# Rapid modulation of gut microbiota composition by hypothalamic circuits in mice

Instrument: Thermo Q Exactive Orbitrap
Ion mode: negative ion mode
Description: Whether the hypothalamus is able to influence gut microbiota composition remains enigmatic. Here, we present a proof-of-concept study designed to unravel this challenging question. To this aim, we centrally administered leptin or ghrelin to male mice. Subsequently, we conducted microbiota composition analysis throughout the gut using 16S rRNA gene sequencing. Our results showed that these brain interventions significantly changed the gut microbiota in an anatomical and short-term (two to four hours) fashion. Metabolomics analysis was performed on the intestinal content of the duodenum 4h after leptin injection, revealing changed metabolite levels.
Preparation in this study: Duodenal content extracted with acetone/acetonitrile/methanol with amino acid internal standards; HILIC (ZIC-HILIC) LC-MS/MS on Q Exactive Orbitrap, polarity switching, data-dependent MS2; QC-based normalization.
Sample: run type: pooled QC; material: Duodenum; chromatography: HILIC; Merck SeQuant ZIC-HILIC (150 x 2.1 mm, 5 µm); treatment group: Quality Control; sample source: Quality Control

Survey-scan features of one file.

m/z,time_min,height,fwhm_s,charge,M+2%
130.9586,0.24,1.2e5,43,-,-
94.9259,0.29,2.4e5,43,-,-
172.8689,0.29,4.3e4,49,-,-
240.9107,0.29,2.5e4,23,-,-
154.8820,0.29,2.2e4,33,-,-
114.9930,0.29,2.1e4,33,-,-
87.9732,0.35,4.7e4,39,-,-
164.0114,0.35,2.8e4,33,-,-
112.9554,0.35,2.0e4,36,-,-
92.9287,0.40,4.4e5,43,-,-
108.9032,0.40,1.2e5,43,-,-
140.9874,0.40,7.8e4,29,-,-
208.9349,0.40,6.0e4,43,-,-
94.0121,0.40,2.3e4,29,-,-
127.0526,0.40,1.9e4,29,-,-
181.9482,0.40,1.7e4,16,-,-
177.9138,0.40,1.5e4,20,-,-
110.9003,0.46,8.7e4,39,-,-
150.8878,0.46,5.8e4,36,-,-
229.0888,0.46,2.5e4,23,-,-
212.8855,0.46,2.1e4,20,-,-
133.9930,0.46,1.9e4,26,-,-
194.9490,0.46,1.8e4,17,-,-
177.9068,0.51,1.0e5,39,-,-
330.9188,0.51,7.2e4,39,-,-
191.8595,0.51,5.8e4,30,-,-
137.0004,0.51,4.8e4,30,-,-
96.9705,0.51,4.4e4,49,-,-
173.0829,0.51,2.9e4,19,-,-
264.8799,0.51,2.6e4,20,-,-
166.8374,0.51,2.4e4,16,-,-
102.9578,0.57,1.5e5,43,-,-
179.9037,0.57,9.2e4,39,-,-
146.9613,0.57,5.1e4,29,-,-
329.9232,0.57,2.9e4,26,-,-
187.0622,0.57,2.1e4,26,-,-
112.8973,0.57,1.9e4,20,-,-
191.0202,0.57,1.8e4,20,-,-
514.2835,0.57,1.7e4,29,-,-
223.9005,0.62,5.1e4,43,-,-
